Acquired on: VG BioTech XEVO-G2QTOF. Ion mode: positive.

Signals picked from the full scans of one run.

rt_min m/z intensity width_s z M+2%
1.40 84.043 1.1e2 6 - -
1.88 82.066 3.9e1 5 - -
1.99 132.043 1.1e2 3 - -
2.01 175.083 2.2e2 6 - -
2.62 163.036 1.3e2 2 - -
2.66 117.032 1.0e2 2 - -
2.67 118.038 2.5e1 3 - -
2.69 145.027 2.6e2 2 - -
2.91 129.055 3.0e1 3 - -
3.15 163.042 3.3e2 4 - -
3.92 303.050 5.4e3 5 1 3
3.93 137.023 1.0e2 4 - -
4.20 287.055 4.6e3 5 - -
4.20 449.105 2.9e2 6 - -
4.20 450.098 7.2e1 5 - -
4.22 449.113 2.0e2 7 - -
4.60 173.094 2.7e2 3 - -
4.61 591.283 2.3e3 2 - -
4.61 404.188 6.2e2 4 - -
4.61 283.168 6.0e2 6 - -
4.61 125.095 1.6e2 3 - -
4.61 109.063 5.1e1 3 - -
4.63 609.294 1.5e3 4 - -
4.63 573.274 3.1e2 4 - -
4.63 266.166 1.2e2 2 - -
4.63 147.080 8.1e1 4 - -
4.64 573.244 4.6e1 4 - -
4.66 209.136 2.2e1 6 - -
4.98 299.164 5.6e1 6 - -
5.01 122.028 2.5e2 5 - -
5.23 422.193 4.4e2 3 - -
5.40 547.208 1.6e2 3 - -
5.40 397.139 7.9e1 7 - -
5.40 413.218 6.1e1 6 - -
5.41 1202.459 1.6e3 9 1 -
5.41 467.247 4.9e2 4 - -
5.41 449.235 1.7e2 10 - -
5.41 431.224 1.1e2 6 - -
5.41 468.256 1.1e2 8 - -
5.41 431.209 5.9e1 8 - -
5.41 468.231 4.4e1 6 - -
5.42 583.223 8.0e2 8 - -
5.42 125.097 1.7e2 9 - -
5.42 125.059 1.3e2 9 - -
5.42 151.075 8.4e1 5 - -
5.42 123.082 8.3e1 10 - -
5.46 169.086 1.7e3 13 1 -
5.46 365.215 5.4e1 8 - -
5.47 1201.453 1.9e3 9 - -
5.47 1204.482 1.4e2 8 - -
5.48 503.264 1.4e3 9 - -
5.48 1085.481 1.8e2 12 - -
5.48 486.239 6.4e1 5 - -
5.48 450.219 5.4e1 7 - -
5.50 1122.497 3.1e2 7 1 -
5.50 1121.479 2.9e2 5 - -
5.50 317.176 1.9e2 8 - -
5.50 1104.513 1.0e2 3 - -
5.50 1184.453 7.8e1 2 - -
5.50 584.203 6.4e1 4 - -
5.50 585.222 6.2e1 13 - -
5.51 1103.487 1.0e2 6 - -
5.52 467.235 2.3e2 7 - -
5.52 450.238 8.4e1 7 - -
5.54 397.128 1.3e2 5 - -
5.54 1205.463 5.8e1 7 - -
5.63 123.078 3.4e1 4 - -
5.74 441.302 1.6e3 3 - -
5.86 169.086 1.4e3 6 - -
5.86 1169.465 1.0e3 3 - -
5.86 549.225 1.4e2 4 - -
5.86 1172.460 1.1e2 4 - -
5.86 1055.493 3.6e1 4 - -
5.88 487.271 3.0e2 4 - -
5.88 1090.529 1.5e2 2 - -
5.89 381.142 9.9e1 2 - -
5.89 569.227 7.9e1 4 - -
6.00 169.081 1.3e2 4 - -
6.70 255.209 3.9e2 4 - -
6.70 277.197 3.8e1 5 - -
6.71 749.373 9.6e2 3 - -
6.71 169.086 4.8e2 4 - -
6.71 689.352 4.6e2 4 1 -
6.71 255.218 3.0e2 4 - -
6.71 123.080 1.4e2 2 - -
6.71 157.103 7.6e1 11 - -
6.72 423.289 2.7e3 3 1 -
6.72 405.281 4.6e2 4 - -
6.72 251.180 1.2e2 5 - -
7.01 267.176 1.2e2 7 - -
11.65 142.123 1.6e2 5 - -
11.98 142.121 2.6e2 2 - -
13.02 141.960 7.7e1 7 - -
